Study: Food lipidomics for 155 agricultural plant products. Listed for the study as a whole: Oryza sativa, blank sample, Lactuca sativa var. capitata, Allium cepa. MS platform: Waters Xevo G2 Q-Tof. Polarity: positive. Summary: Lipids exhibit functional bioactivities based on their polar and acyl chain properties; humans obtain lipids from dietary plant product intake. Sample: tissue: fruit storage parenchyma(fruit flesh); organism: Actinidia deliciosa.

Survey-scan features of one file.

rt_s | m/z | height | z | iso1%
592 | 155.114 | 3.1e2 | - | -
593 | 986.893 | 6.8e2 | - | -
593 | 895.760 | 2.6e2 | - | -
593 | 892.760 | 3.0e2 | - | -
593 | 970.874 | 1.0e3 | - | -
593 | 698.671 | 7.2e2 | - | -
594 | 737.685 | 4.0e2 | - | -
594 | 934.859 | 5.9e2 | - | -
594 | 392.282 | 4.0e2 | - | -
594 | 996.896 | 3.5e2 | - | -
594 | 149.935 | 6.1e2 | - | -
594 | 149.019 | 4.6e2 | - | -
594 | 128.110 | 4.5e2 | - | -
594 | 1377.277 | 4.3e2 | - | -
595 | 892.729 | 4.0e2 | - | -
595 | 1002.889 | 3.0e2 | - | -
595 | 217.107 | 2.4e2 | - | -
595 | 114.094 | 4.4e2 | - | -
595 | 155.119 | 4.1e2 | - | -
595 | 972.906 | 2.3e2 | - | -
595 | 1501.409 | 3.0e2 | - | -
595 | 1500.427 | 2.3e2 | - | -
596 | 1000.926 | 5.6e2 | - | -
596 | 118.087 | 3.0e2 | - | -
596 | 129.099 | 2.9e2 | - | -
596 | 894.759 | 2.3e2 | - | -
596 | 129.106 | 5.2e2 | - | -
596 | 999.917 | 5.1e2 | - | -
597 | 986.900 | 6.9e2 | - | -
597 | 279.157 | 5.3e2 | - | -
597 | 301.220 | 4.1e2 | - | -
597 | 1074.974 | 3.1e2 | - | -
597 | 970.890 | 2.9e2 | - | -
597 | 207.162 | 3.3e2 | - | -
597 | 1035.904 | 3.0e2 | - | -
597 | 1008.861 | 4.3e2 | - | -
597 | 392.290 | 2.7e2 | - | -
597 | 1028.918 | 2.6e2 | - | -
597 | 169.138 | 7.0e2 | - | -
597 | 139.124 | 5.1e2 | - | -
597 | 151.126 | 5.0e2 | - | -
597 | 125.108 | 4.3e2 | - | -
597 | 1026.961 | 3.5e2 | - | -
597 | 251.192 | 2.6e2 | - | -
598 | 171.156 | 3.6e2 | - | -
598 | 892.698 | 3.5e2 | - | -
598 | 989.847 | 3.0e2 | - | -
598 | 1008.885 | 5.8e2 | 1 | 77
598 | 129.103 | 3.8e2 | - | -
598 | 1500.399 | 3.5e2 | - | -
598 | 1440.443 | 2.3e2 | 1 | 86
598 | 937.800 | 2.3e2 | - | -
598 | 894.874 | 2.2e2 | - | -
598 | 111.092 | 6.8e2 | - | -
598 | 933.881 | 2.5e2 | - | -
598 | 697.680 | 2.2e2 | - | -
598 | 1027.936 | 3.9e2 | 1 | 40
599 | 391.291 | 9.2e2 | - | -
599 | 696.680 | 3.9e2 | - | -
599 | 199.172 | 3.8e2 | - | -
599 | 149.937 | 3.6e2 | - | -
599 | 147.928 | 6.4e2 | - | -
599 | 960.892 | 5.0e2 | - | -
599 | 999.907 | 4.8e2 | - | -
599 | 737.687 | 2.8e2 | - | -
599 | 958.864 | 8.1e2 | - | -
599 | 118.088 | 3.8e2 | - | -
599 | 114.092 | 3.8e2 | - | -
599 | 1035.935 | 3.5e2 | - | -
600 | 920.849 | 5.2e2 | - | -
600 | 890.715 | 2.8e2 | - | -
600 | 167.036 | 5.0e2 | - | -
600 | 894.748 | 4.5e2 | - | -
600 | 155.117 | 3.0e2 | - | -
600 | 128.110 | 5.8e2 | - | -
600 | 690.494 | 4.4e2 | - | -
600 | 111.094 | 4.1e2 | - | -
600 | 996.896 | 3.1e2 | - | -
601 | 1025.931 | 5.6e2 | - | -
601 | 397.384 | 3.2e2 | - | -
601 | 688.480 | 2.4e2 | - | -
601 | 158.156 | 2.4e2 | - | -
601 | 986.881 | 3.9e2 | - | -
601 | 125.108 | 5.6e2 | - | -
601 | 190.958 | 5.5e2 | - | -
602 | 986.922 | 6.4e2 | - | -
602 | 279.157 | 3.6e2 | - | -
602 | 850.784 | 3.0e2 | - | -
602 | 894.845 | 2.4e2 | - | -
602 | 251.194 | 2.8e2 | - | -
602 | 1038.940 | 2.2e2 | - | -
603 | 427.371 | 4.1e2 | - | -
603 | 894.760 | 3.0e2 | - | -
603 | 960.888 | 2.3e2 | - | -
603 | 338.341 | 3.0e2 | - | -
603 | 188.959 | 8.2e2 | - | -
603 | 155.116 | 3.5e2 | - | -
604 | 147.934 | 7.1e2 | - | -
604 | 1012.903 | 3.5e2 | - | -
604 | 149.932 | 8.4e2 | - | -
